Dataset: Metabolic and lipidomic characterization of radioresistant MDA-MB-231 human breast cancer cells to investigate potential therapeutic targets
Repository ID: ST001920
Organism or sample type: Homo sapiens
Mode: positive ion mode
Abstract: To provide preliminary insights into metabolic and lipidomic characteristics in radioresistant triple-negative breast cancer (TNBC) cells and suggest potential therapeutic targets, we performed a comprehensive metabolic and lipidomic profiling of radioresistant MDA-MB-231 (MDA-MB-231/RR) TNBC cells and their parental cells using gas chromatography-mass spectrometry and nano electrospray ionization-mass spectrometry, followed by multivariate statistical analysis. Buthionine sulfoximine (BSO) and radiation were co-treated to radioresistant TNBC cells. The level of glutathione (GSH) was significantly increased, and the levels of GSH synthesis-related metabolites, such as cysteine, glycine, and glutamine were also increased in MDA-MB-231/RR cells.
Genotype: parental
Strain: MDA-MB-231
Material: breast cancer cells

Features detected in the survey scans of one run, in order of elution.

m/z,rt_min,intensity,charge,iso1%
685.1,1.36,1.9e4,-,-
687.1,1.36,1.8e4,-,-
675.9,1.36,1.7e4,-,-
593.4,1.36,3.0e4,-,-
576.1,1.36,2.0e4,-,-
1037.4,1.36,1.9e4,-,-
615.2,1.36,1.8e4,-,-
607.5,1.37,2.1e4,-,-
643.1,1.37,2.0e4,-,-
784.8,1.37,3.1e4,-,-
810.6,1.37,2.7e4,-,-
532.2,1.37,2.6e4,-,-
624.1,1.37,2.2e4,-,-
641.2,1.37,2.2e4,-,-
641.9,1.37,2.1e4,-,-
1034.5,1.37,1.9e4,-,-
904.1,1.37,1.7e4,-,-
608.3,1.37,3.1e4,-,-
815.1,1.37,2.8e4,-,-
808.5,1.37,2.2e4,1,64
832.5,1.37,2.0e4,-,-
1040.0,1.37,1.8e4,-,-
485.0,1.37,1.7e4,-,-
733.8,1.37,2.7e4,-,-
507.3,1.37,2.4e4,-,-
839.4,1.37,1.9e4,1,76
686.1,1.37,1.9e4,-,-
642.3,1.37,1.7e4,-,-
624.9,1.37,2.9e4,-,-
706.5,1.37,2.4e4,1,64
812.4,1.37,1.9e4,-,-
640.8,1.37,1.8e4,-,-
1041.8,1.37,1.7e4,-,-
576.5,1.38,2.6e4,-,-
772.6,1.38,2.3e4,1,46
785.0,1.38,2.2e4,-,-
824.3,1.38,1.9e4,-,-
794.5,1.38,1.8e4,-,-
1034.1,1.38,1.7e4,-,-
609.1,1.38,3.4e4,-,-
1037.4,1.38,2.1e4,-,-
600.5,1.38,1.9e4,-,-
826.3,1.38,1.7e4,-,-
537.1,1.38,1.6e4,-,-
1013.8,1.38,3.4e4,-,-
785.7,1.38,3.3e4,-,-
832.8,1.38,2.5e4,-,-
841.1,1.38,2.3e4,-,-
563.3,1.38,3.1e4,-,-
508.8,1.38,2.1e4,-,-
1015.4,1.38,1.8e4,-,-
796.7,1.38,1.7e4,-,-
610.0,1.38,3.0e4,-,-
1009.8,1.38,2.8e4,-,-
703.5,1.38,2.4e4,-,-
748.4,1.38,2.1e4,1,58
806.1,1.38,1.7e4,-,-
480.6,1.39,1.9e4,-,-
721.4,1.39,1.9e4,-,-
821.5,1.39,1.8e4,-,-
985.9,1.39,1.7e4,-,-
618.0,1.39,1.7e4,-,-
671.4,1.39,1.7e4,-,-
704.5,1.39,2.5e4,-,-
1035.4,1.39,2.3e4,-,-
919.7,1.39,2.2e4,-,-
620.9,1.39,1.7e4,-,-
1009.1,1.39,3.0e4,-,-
794.4,1.39,2.0e4,1,65
750.2,1.39,1.8e4,-,-
782.1,1.39,1.7e4,-,-
684.1,1.39,1.7e4,-,-
1167.9,1.39,1.7e4,-,-
578.5,1.39,3.2e4,-,-
611.6,1.39,2.5e4,-,-
768.5,1.39,2.2e4,-,-
823.2,1.39,1.8e4,-,-
615.1,1.40,2.7e4,-,-
685.1,1.40,2.4e4,1,66
704.7,1.40,2.1e4,-,-
834.8,1.40,2.0e4,-,-
592.0,1.40,1.8e4,-,-
600.9,1.40,1.8e4,-,-
734.5,1.40,3.2e4,-,-
680.1,1.40,2.0e4,-,-
599.0,1.40,2.0e4,-,-
623.4,1.40,1.9e4,-,-
792.7,1.40,1.7e4,-,-
1155.4,1.40,1.7e4,-,-
895.8,1.40,2.7e4,-,-
986.3,1.40,2.0e4,-,-
946.1,1.40,1.9e4,-,-
1039.0,1.40,1.7e4,-,-
824.3,1.40,1.7e4,-,-
782.4,1.40,3.2e4,-,-
774.9,1.40,2.4e4,-,-
623.0,1.40,2.3e4,-,-
1035.1,1.40,1.7e4,-,-
611.2,1.41,3.4e4,-,-
532.1,1.41,2.9e4,-,-
